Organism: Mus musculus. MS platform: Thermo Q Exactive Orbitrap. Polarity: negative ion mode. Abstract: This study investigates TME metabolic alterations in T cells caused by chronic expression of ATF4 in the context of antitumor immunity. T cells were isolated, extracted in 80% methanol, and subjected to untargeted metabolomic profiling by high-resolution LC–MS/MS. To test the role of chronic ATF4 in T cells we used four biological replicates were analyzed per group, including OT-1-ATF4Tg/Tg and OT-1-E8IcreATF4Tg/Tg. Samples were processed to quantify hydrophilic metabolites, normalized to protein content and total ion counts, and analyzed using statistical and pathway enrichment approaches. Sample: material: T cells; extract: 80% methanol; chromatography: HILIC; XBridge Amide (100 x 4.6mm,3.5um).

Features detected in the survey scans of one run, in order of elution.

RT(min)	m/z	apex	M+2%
12.54	222.9287	2.1e5	-
12.54	657.5001	1.8e5	-
12.54	690.9974	1.6e5	-
12.54	592.0320	1.5e5	-
12.54	389.0053	8.5e4	-
12.56	141.0291	4.7e5	-
12.56	769.0271	1.6e5	-
12.56	879.5528	1.4e5	-
12.56	643.9900	1.0e5	-
12.56	304.9635	9.0e4	-
12.59	140.8404	3.9e5	-
12.59	209.9996	2.8e5	-
12.59	701.0261	1.8e5	-
12.59	223.3683	1.5e5	-
12.59	694.0076	1.3e5	-
12.59	717.0203	1.2e5	-
12.59	117.2595	7.5e4	-
12.62	130.0508	2.4e5	-
12.62	223.1088	2.4e5	-
12.62	668.9792	1.7e5	-
12.62	622.1081	1.2e5	-
12.62	141.3690	9.9e4	-
12.62	613.4775	9.7e4	-
12.64	698.0019	5.4e5	-
12.64	561.4839	4.7e5	-
12.64	713.9620	4.3e5	-
12.64	631.9575	4.0e5	-
12.64	602.4852	4.0e5	-
12.64	797.5472	3.8e5	-
12.64	520.4807	3.6e5	-
12.64	674.5427	2.9e5	-
12.64	61.2272	2.8e5	-
12.64	608.9907	2.2e5	-
12.64	468.9944	2.1e5	-
12.64	766.4965	2.0e5	-
12.64	646.0205	1.5e5	-
12.64	534.4931	1.4e5	-
12.64	140.9867	1.4e5	-
12.64	479.9817	1.3e5	-
12.64	609.9765	1.2e5	-
